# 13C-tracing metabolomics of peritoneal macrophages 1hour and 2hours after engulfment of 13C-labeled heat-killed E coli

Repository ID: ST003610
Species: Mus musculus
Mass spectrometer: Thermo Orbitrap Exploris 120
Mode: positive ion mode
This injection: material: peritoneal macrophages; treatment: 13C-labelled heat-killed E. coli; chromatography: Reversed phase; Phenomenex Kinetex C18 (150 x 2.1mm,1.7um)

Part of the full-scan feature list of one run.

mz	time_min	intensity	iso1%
393.018	0.65	2.1e5	-
474.069	0.65	1.7e5	-
387.010	0.65	1.6e5	-
496.051	0.65	1.6e5	-
350.051	0.65	6.5e4	-
99.014	0.65	5.8e4	-
359.088	0.65	4.9e4	-
99.512	0.65	7.3e5	-
177.039	0.65	1.8e5	-
338.182	0.65	1.0e5	-
144.605	0.65	5.7e4	-
194.118	0.66	5.9e5	-
169.036	0.66	5.6e5	-
828.591	0.66	5.4e5	-
241.155	0.66	4.5e5	-
352.055	0.66	3.9e5	-
219.134	0.66	3.8e5	-
165.055	0.66	3.7e5	-
288.203	0.66	3.3e5	-
159.028	0.66	3.1e5	-
794.413	0.66	3.0e5	-
153.041	0.66	3.0e5	-
327.059	0.66	2.6e5	-
794.580	0.66	2.5e5	-
678.924	0.66	2.5e5	-
72.081	0.66	2.3e5	-
189.123	0.66	2.3e5	-
792.412	0.66	2.1e5	-
709.649	0.66	2.1e5	-
268.104	0.66	2.1e5	-
679.354	0.66	2.0e5	-
291.070	0.66	2.0e5	-
210.112	0.66	1.9e5	-
791.910	0.66	1.9e5	162
307.083	0.66	1.9e5	-
202.180	0.66	1.8e5	-
229.155	0.66	1.8e5	-
179.048	0.66	1.8e5	-
794.747	0.66	1.7e5	-
307.044	0.66	1.7e5	-
175.108	0.66	1.7e5	-
269.161	0.66	1.6e5	-
158.118	0.66	1.6e5	-
246.145	0.66	1.5e5	-
243.183	0.66	1.4e5	-
233.150	0.66	1.3e5	-
681.355	0.66	1.3e5	-
88.112	0.66	1.3e5	-
133.032	0.66	1.2e5	-
146.027	0.66	1.2e5	-
260.197	0.66	1.2e5	-
205.118	0.66	1.2e5	-
269.113	0.66	1.1e5	-
681.499	0.66	1.1e5	-
678.780	0.66	1.1e5	-
770.400	0.66	9.7e4	187
450.032	0.66	9.2e4	-
130.086	0.66	8.3e4	-
262.165	0.66	8.3e4	-
374.037	0.66	8.3e4	-
162.076	0.66	8.0e4	-
253.118	0.66	8.0e4	-
272.676	0.66	7.9e4	-
170.081	0.66	7.8e4	-
246.181	0.66	7.6e4	-
136.076	0.66	7.2e4	-
215.016	0.66	6.9e4	-
198.037	0.66	6.5e4	-
477.070	0.66	5.8e4	-
122.097	0.66	5.5e4	-
140.011	0.66	4.0e4	-
218.139	0.66	4.8e5	-
261.058	0.66	3.5e5	-
171.149	0.66	1.9e5	-
175.002	0.66	1.6e5	-
116.144	0.66	1.0e5	-
277.032	0.66	9.2e4	-
176.055	0.66	8.0e4	-
203.139	0.66	6.5e4	-
129.052	0.66	4.6e4	-
185.154	0.66	4.0e4	-
90.008	0.66	4.0e4	-
100.076	0.66	1.9e5	-
69.045	0.66	9.1e4	-
208.982	0.66	5.3e4	-
294.861	0.66	4.6e4	-
101.060	0.66	4.2e4	-
174.128	0.66	4.1e4	-
253.008	0.67	4.1e4	-
153.139	0.68	1.5e5	-
138.122	0.68	5.9e4	-
133.105	0.68	1.2e5	-
174.957	0.68	1.1e5	-
90.008	0.68	6.6e4	-
465.968	0.68	5.8e4	-
224.948	0.69	1.3e5	-
110.522	0.69	5.2e4	-
86.097	0.69	2.3e5	-
302.020	0.69	6.3e4	-
177.958	0.69	6.1e4	-
